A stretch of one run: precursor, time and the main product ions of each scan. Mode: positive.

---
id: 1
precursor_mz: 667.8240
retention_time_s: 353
mzs: [147.0697, 229.1478, 244.1184, 278.1382, 341.1701, 342.1732, 419.2127, 526.2477, 599.2935, 665.3062]
intensities: [9, 10, 68, 11, 100, 18, 10, 9, 13, 8]

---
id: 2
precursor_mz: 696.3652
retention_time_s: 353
mzs: [201.1180, 217.1177, 245.1054, 246.1159, 342.1750, 455.2440, 472.2879, 473.2541, 583.2897, 584.3073]
intensities: [16, 11, 100, 11, 17, 11, 12, 15, 25, 11]

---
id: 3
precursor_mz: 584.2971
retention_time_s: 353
mzs: [120.0799, 181.0967, 183.1471, 197.1617, 229.1517, 263.1378, 360.1873, 361.1865, 468.1891, 581.2691]
intensities: [31, 15, 17, 25, 100, 65, 68, 16, 15, 15]

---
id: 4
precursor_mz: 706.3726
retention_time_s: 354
mzs: [230.1136, 231.1176, 312.1567, 337.1897, 337.2250, 365.2192, 383.2289, 411.2258, 594.3259, 609.3391]
intensities: [100, 11, 12, 18, 23, 16, 26, 38, 16, 16]

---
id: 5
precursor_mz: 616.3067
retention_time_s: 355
mzs: [120.0791, 183.1473, 215.1314, 217.1161, 229.1179, 229.1505, 230.1098, 230.1529, 244.1268, 356.1337]
intensities: [22, 8, 6, 5, 26, 100, 6, 11, 6, 5]

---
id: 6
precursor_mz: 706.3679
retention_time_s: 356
mzs: [230.1122, 231.1125, 312.1552, 337.2197, 365.2172, 383.2282, 411.2196, 574.2852, 594.3212, 609.3401]
intensities: [100, 11, 12, 21, 21, 21, 34, 9, 16, 11]

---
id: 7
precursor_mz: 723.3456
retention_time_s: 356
mzs: [146.0757, 212.0952, 229.1484, 230.1518, 289.0984, 360.1319, 439.2831, 440.2384, 441.2331, 534.1970]
intensities: [9, 20, 100, 14, 22, 20, 14, 30, 9, 15]

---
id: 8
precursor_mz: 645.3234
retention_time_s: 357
mzs: [209.0978, 229.1577, 230.1114, 245.1277, 349.1423, 389.1878, 462.2280, 532.1914, 532.2368, 645.3280]
intensities: [10, 28, 11, 8, 11, 8, 14, 22, 50, 100]

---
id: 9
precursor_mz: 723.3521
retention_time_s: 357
mzs: [212.1030, 229.1554, 230.1564, 289.1013, 360.1414, 439.2921, 440.2527, 516.2150, 534.2196, 535.2179]
intensities: [20, 100, 8, 19, 14, 12, 29, 6, 18, 7]

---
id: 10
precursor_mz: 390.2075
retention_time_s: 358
mzs: [120.0816, 121.0819, 136.0790, 186.0685, 186.0937, 188.1373, 197.1301, 231.0844, 231.1154, 232.1147]
intensities: [100, 5, 5, 7, 18, 6, 5, 13, 54, 11]

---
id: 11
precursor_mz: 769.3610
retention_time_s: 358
mzs: [167.0790, 183.1506, 212.1064, 229.1558, 230.1196, 509.2546, 627.3062, 672.3029, 673.2981, 769.3516]
intensities: [5, 5, 9, 21, 8, 5, 5, 12, 6, 100]

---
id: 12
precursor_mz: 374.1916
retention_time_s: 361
mzs: [116.0715, 136.0743, 167.1172, 181.1325, 209.1257, 213.1223, 214.1251, 231.1126, 233.1246, 326.2079]
intensities: [24, 11, 14, 32, 34, 100, 30, 10, 24, 18]

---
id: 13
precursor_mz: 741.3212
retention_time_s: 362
mzs: [167.0816, 195.0759, 229.1170, 229.1532, 230.1141, 244.0929, 244.1279, 245.1170, 353.1603, 381.1537]
intensities: [73, 100, 17, 40, 17, 19, 19, 16, 19, 25]

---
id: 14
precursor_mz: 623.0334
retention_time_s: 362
mzs: [393.9693, 413.9755, 415.9717, 455.9876, 475.9939, 477.9885, 540.0048, 541.0082, 558.0148, 623.0305]
intensities: [21, 13, 12, 20, 26, 41, 100, 13, 31, 99]

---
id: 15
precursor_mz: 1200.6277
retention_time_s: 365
mzs: [229.1556, 383.2287, 384.2318, 399.2031, 411.2225, 574.2869, 575.2908, 627.3488, 628.3528, 790.4095]
intensities: [15, 100, 24, 9, 17, 20, 7, 63, 27, 12]

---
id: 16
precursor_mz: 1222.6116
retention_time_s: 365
mzs: [227.1043, 229.1569, 383.2287, 384.2303, 440.2490, 627.3507, 628.3612, 685.3868, 827.4325, 1222.6073]
intensities: [6, 5, 12, 5, 17, 6, 5, 7, 9, 100]

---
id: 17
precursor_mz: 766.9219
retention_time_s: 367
mzs: [227.1021, 344.1806, 381.2118, 409.2071, 480.2800, 508.2755, 509.2792, 583.3232, 584.3253, 607.3423]
intensities: [29, 97, 36, 81, 23, 100, 27, 70, 22, 38]

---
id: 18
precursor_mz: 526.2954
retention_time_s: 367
mzs: [120.0805, 197.1644, 225.1594, 245.1137, 246.1187, 342.1812, 343.1841, 358.2116, 427.2729, 455.2654]
intensities: [18, 35, 19, 100, 12, 44, 11, 10, 17, 25]

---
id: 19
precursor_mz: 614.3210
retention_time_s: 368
mzs: [183.1492, 194.0559, 197.1293, 211.1440, 229.1534, 261.1340, 262.1369, 289.1283, 290.1345, 326.2055]
intensities: [39, 11, 7, 34, 12, 100, 17, 31, 6, 9]

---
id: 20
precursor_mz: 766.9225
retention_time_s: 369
mzs: [227.1021, 344.1807, 381.2127, 409.2072, 480.2811, 508.2752, 509.2785, 583.3216, 584.3255, 607.3438]
intensities: [29, 96, 27, 80, 27, 100, 29, 66, 23, 39]

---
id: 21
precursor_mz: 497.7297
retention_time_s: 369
mzs: [116.0715, 120.0796, 136.0756, 229.1515, 233.1295, 244.0924, 248.0874, 261.1238, 359.1184, 391.1566]
intensities: [100, 33, 62, 68, 32, 35, 36, 43, 40, 28]

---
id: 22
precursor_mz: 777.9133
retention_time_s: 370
mzs: [133.0857, 169.1334, 229.1556, 244.1297, 245.1129, 344.1821, 381.2132, 409.2082, 508.2775, 509.2767]
intensities: [43, 38, 43, 44, 60, 77, 38, 83, 100, 39]

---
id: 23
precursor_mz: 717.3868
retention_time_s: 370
mzs: [169.1324, 245.1131, 310.1390, 381.2132, 409.2064, 455.2647, 508.2751, 583.3228, 584.3250, 607.3439]
intensities: [12, 100, 13, 18, 42, 12, 43, 46, 15, 14]

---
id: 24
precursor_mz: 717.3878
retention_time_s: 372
mzs: [245.1132, 246.1158, 310.1387, 381.2123, 409.2069, 455.2646, 508.2765, 583.3235, 584.3264, 607.3450]
intensities: [100, 13, 12, 19, 44, 14, 41, 40, 16, 16]

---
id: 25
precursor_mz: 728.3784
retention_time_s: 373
mzs: [229.1553, 245.1130, 310.1402, 381.2159, 409.2074, 480.2790, 508.2708, 509.2832, 583.3245, 607.3404]
intensities: [35, 100, 14, 24, 57, 22, 51, 18, 14, 15]

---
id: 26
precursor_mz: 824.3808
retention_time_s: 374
mzs: [212.1026, 229.1541, 376.1482, 440.2480, 441.2516, 473.1653, 491.1770, 534.2191, 562.2115, 647.3021]
intensities: [18, 100, 15, 47, 12, 17, 51, 21, 31, 14]

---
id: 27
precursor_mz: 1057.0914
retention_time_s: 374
mzs: [245.1123, 246.1170, 356.1446, 373.1687, 440.2490, 583.3243, 584.3273, 827.4295, 828.4300, 1032.5956]
intensities: [100, 15, 8, 11, 6, 31, 16, 35, 16, 6]

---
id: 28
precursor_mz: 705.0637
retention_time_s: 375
mzs: [226.1550, 229.1541, 244.1295, 245.1134, 254.1504, 342.1784, 411.1882, 440.2532, 455.2658, 583.3252]
intensities: [23, 29, 26, 100, 13, 12, 12, 13, 16, 28]

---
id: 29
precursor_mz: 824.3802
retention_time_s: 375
mzs: [212.1024, 229.1543, 376.1484, 440.2495, 473.1675, 491.1765, 492.1809, 534.2178, 562.2143, 647.3077]
intensities: [17, 100, 16, 47, 18, 50, 14, 22, 32, 14]

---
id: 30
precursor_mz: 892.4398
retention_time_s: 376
mzs: [205.0993, 222.1247, 229.1528, 230.1148, 250.1186, 284.1252, 397.2079, 496.2784, 643.3292, 644.3411]
intensities: [22, 100, 18, 19, 72, 36, 53, 27, 89, 17]

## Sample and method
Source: Staphylococcus aureus
Mass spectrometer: maXis
Run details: extract: methanol-water (4:1); treatment: monoculture; strain: JE2; material: culture XAD16 extract; method: C18 reversed phase, maXis Q-TOF, ESI positive; setting: anaerobic; medium: BHI with XAD16
Dataset: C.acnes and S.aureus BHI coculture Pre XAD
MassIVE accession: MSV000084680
